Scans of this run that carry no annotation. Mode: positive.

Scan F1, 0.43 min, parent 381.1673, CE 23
| Mass | Abundance |
| :-: | :-: |
| 66.9912 | 7 |
| 85.9058 | 5 |
| 110.8448 | 5 |
| 113.0225 | 6 |
| 147.8519 | 6 |
| 251.8028 | 7 |
| 381.1669 | 100 |

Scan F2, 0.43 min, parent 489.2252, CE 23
| Mass | Abundance |
| :-: | :-: |
| 62.6522 | 8 |
| 64.3738 | 8 |
| 67.3612 | 8 |
| 70.1722 | 7 |
| 73.6358 | 8 |
| 213.5707 | 8 |
| 252.5490 | 8 |
| 323.9773 | 7 |
| 397.4534 | 9 |
| 489.2249 | 100 |

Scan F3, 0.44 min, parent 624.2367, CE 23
| Mass | Abundance |
| :-: | :-: |
| 79.9994 | 89 |
| 142.8389 | 89 |
| 175.0824 | 88 |
| 291.1441 | 98 |
| 291.1648 | 100 |
| 458.8438 | 90 |
| 596.8792 | 96 |

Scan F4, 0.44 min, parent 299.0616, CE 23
| Mass | Abundance |
| :-: | :-: |
| 158.9329 | 56 |
| 175.0960 | 56 |
| 278.9982 | 52 |
| 299.0621 | 100 |

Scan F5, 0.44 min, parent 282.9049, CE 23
| Mass | Abundance |
| :-: | :-: |
| 86.8690 | 90 |
| 95.1129 | 100 |
| 95.1170 | 91 |
| 102.9172 | 89 |
| 152.8053 | 82 |

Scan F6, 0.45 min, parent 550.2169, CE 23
| Mass | Abundance |
| :-: | :-: |
| 84.9359 | 92 |
| 247.1382 | 77 |
| 317.0564 | 87 |
| 467.7658 | 100 |

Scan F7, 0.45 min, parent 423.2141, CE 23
| Mass | Abundance |
| :-: | :-: |
| 68.0495 | 8 |
| 123.0926 | 9 |
| 136.0612 | 9 |
| 168.0916 | 8 |
| 245.1045 | 11 |
| 279.1940 | 9 |
| 301.0661 | 9 |
| 423.2134 | 100 |

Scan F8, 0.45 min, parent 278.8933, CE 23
| Mass | Abundance |
| :-: | :-: |
| 56.2355 | 79 |
| 69.3817 | 93 |
| 77.2051 | 98 |
| 78.4211 | 93 |
| 86.3988 | 81 |
| 100.1854 | 91 |
| 120.3969 | 100 |

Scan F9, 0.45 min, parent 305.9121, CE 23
| Mass | Abundance |
| :-: | :-: |
| 63.6968 | 91 |
| 63.7423 | 77 |
| 97.0088 | 85 |
| 127.2542 | 93 |
| 137.6398 | 100 |
| 151.1711 | 88 |
| 163.1665 | 86 |
| 200.5304 | 98 |

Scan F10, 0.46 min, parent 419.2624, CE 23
| Mass | Abundance |
| :-: | :-: |
| 55.0226 | 86 |
| 90.0448 | 88 |
| 131.9143 | 86 |
| 158.9949 | 94 |
| 193.8234 | 100 |
| 273.7944 | 95 |
| 384.3909 | 99 |

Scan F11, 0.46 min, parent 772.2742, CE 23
| Mass | Abundance |
| :-: | :-: |
| 84.1159 | 100 |
| 94.9131 | 88 |
| 159.1675 | 85 |
| 191.1630 | 99 |
| 411.1137 | 85 |
| 498.2476 | 92 |
| 551.0834 | 97 |

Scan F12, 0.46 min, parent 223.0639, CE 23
| Mass | Abundance |
| :-: | :-: |
| 146.0894 | 10 |
| 167.8588 | 10 |
| 214.0221 | 12 |
| 223.0636 | 100 |

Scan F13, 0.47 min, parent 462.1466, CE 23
| Mass | Abundance |
| :-: | :-: |
| 77.8883 | 38 |
| 177.1830 | 40 |
| 201.9423 | 52 |
| 202.0656 | 100 |
| 209.2048 | 44 |
| 287.3308 | 53 |

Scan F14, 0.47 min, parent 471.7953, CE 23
| Mass | Abundance |
| :-: | :-: |
| 112.9085 | 89 |
| 124.0365 | 82 |
| 149.0372 | 99 |
| 158.1598 | 86 |
| 210.8768 | 92 |
| 265.1086 | 88 |
| 325.3729 | 100 |
| 345.0432 | 84 |

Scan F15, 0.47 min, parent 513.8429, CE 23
| Mass | Abundance |
| :-: | :-: |
| 72.7343 | 69 |
| 94.7685 | 77 |
| 103.1160 | 72 |
| 137.8062 | 85 |
| 164.0937 | 100 |
| 173.6993 | 75 |
| 197.2567 | 72 |
| 388.4610 | 91 |

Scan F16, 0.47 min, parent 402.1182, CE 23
| Mass | Abundance |
| :-: | :-: |
| 52.9254 | 98 |
| 71.0966 | 100 |
| 86.9748 | 86 |
| 143.1584 | 91 |
| 162.1161 | 91 |
| 294.3688 | 82 |
| 309.9725 | 88 |
| 333.9070 | 99 |

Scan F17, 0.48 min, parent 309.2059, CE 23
| Mass | Abundance |
| :-: | :-: |
| 56.9230 | 80 |
| 209.7660 | 86 |
| 214.7512 | 94 |
| 284.8132 | 100 |
| 284.8339 | 88 |

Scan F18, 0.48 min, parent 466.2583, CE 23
| Mass | Abundance |
| :-: | :-: |
| 56.9326 | 93 |
| 65.0747 | 91 |
| 115.8752 | 84 |
| 135.8933 | 74 |
| 183.9914 | 81 |
| 249.1660 | 81 |
| 380.3846 | 100 |
| 434.1472 | 85 |

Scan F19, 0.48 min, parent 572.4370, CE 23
| Mass | Abundance |
| :-: | :-: |
| 138.9540 | 94 |
| 222.8867 | 93 |
| 346.6544 | 98 |
| 403.2184 | 98 |
| 428.3678 | 93 |
| 536.5641 | 88 |
| 546.1827 | 100 |

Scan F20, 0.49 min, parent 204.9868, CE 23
| Mass | Abundance |
| :-: | :-: |
| 50.8947 | 9 |
| 57.0222 | 9 |
| 61.8901 | 11 |
| 78.9717 | 9 |
| 178.0749 | 10 |
| 182.1907 | 11 |
| 204.9869 | 100 |

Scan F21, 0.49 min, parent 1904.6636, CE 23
| Mass | Abundance |
| :-: | :-: |
| 185.1985 | 88 |
| 193.0895 | 86 |
| 200.9806 | 83 |
| 234.0275 | 90 |
| 479.7209 | 97 |
| 558.0911 | 84 |
| 558.8460 | 89 |
| 751.6773 | 99 |
| 984.2696 | 83 |
| 1105.1605 | 100 |

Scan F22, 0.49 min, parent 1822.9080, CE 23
| Mass | Abundance |
| :-: | :-: |
| 282.3737 | 83 |
| 367.0025 | 81 |
| 395.5570 | 86 |
| 495.1811 | 84 |
| 539.9901 | 78 |
| 839.8179 | 95 |
| 1135.7657 | 100 |
| 1245.2274 | 94 |
| 1314.3624 | 99 |
| 1638.1700 | 89 |

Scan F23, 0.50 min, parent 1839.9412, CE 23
| Mass | Abundance |
| :-: | :-: |
| 256.3377 | 83 |
| 342.2433 | 83 |
| 627.4674 | 84 |
| 683.2938 | 100 |
| 772.5948 | 95 |

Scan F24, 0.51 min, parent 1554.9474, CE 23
| Mass | Abundance |
| :-: | :-: |
| 150.1397 | 82 |
| 160.7440 | 77 |
| 178.8051 | 83 |
| 182.7564 | 87 |
| 208.2909 | 100 |
| 243.0705 | 77 |
| 273.4983 | 86 |
| 404.5148 | 85 |
| 434.6319 | 79 |
| 498.9012 | 84 |

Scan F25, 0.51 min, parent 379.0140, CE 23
| Mass | Abundance |
| :-: | :-: |
| 74.1026 | 97 |
| 170.0371 | 98 |
| 170.1767 | 95 |
| 206.0904 | 100 |
| 272.3138 | 93 |
| 326.3252 | 98 |

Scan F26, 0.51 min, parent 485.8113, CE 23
| Mass | Abundance |
| :-: | :-: |
| 92.2107 | 96 |
| 93.1381 | 96 |
| 94.6601 | 100 |
| 118.9746 | 86 |
| 131.8913 | 86 |
| 143.3295 | 92 |
| 162.8605 | 79 |
| 175.3772 | 85 |

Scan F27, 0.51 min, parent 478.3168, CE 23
| Mass | Abundance |
| :-: | :-: |
| 61.1628 | 83 |
| 64.7989 | 96 |
| 71.3593 | 96 |
| 89.7511 | 87 |
| 107.0022 | 90 |
| 125.1628 | 82 |
| 153.5121 | 94 |
| 189.5359 | 80 |
| 215.2952 | 100 |
| 255.9139 | 91 |

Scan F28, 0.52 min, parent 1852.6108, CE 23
| Mass | Abundance |
| :-: | :-: |
| 169.0335 | 81 |
| 213.9623 | 84 |
| 320.2469 | 90 |
| 410.3831 | 91 |
| 548.9373 | 88 |
| 809.0739 | 92 |
| 1354.8044 | 90 |
| 1614.8488 | 100 |

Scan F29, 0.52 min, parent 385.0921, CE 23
| Mass | Abundance |
| :-: | :-: |
| 59.9098 | 13 |
| 145.8905 | 16 |
| 210.0063 | 15 |
| 239.8448 | 14 |
| 279.7290 | 13 |
| 360.0038 | 13 |
| 385.0920 | 100 |

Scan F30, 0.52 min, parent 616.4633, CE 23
| Mass | Abundance |
| :-: | :-: |
| 108.8644 | 55 |
| 146.0162 | 53 |
| 158.1886 | 55 |
| 202.0655 | 100 |
| 211.0574 | 59 |
| 268.3112 | 53 |
| 336.2974 | 63 |
| 343.8729 | 55 |
| 361.9692 | 71 |
| 471.2050 | 70 |

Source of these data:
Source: Homo sapiens
Instrument: Thermo Orbitrap Exploris 240
Preparation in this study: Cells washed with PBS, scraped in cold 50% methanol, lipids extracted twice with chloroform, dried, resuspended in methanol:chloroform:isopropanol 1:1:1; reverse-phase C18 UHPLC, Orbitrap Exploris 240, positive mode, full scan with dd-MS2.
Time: 72 hours post infection
Material: cultured fibroblast cells
Treatment: HCMV infection (TB40/E-GFP)
Strain: HFF-hTERT fibroblasts
Project: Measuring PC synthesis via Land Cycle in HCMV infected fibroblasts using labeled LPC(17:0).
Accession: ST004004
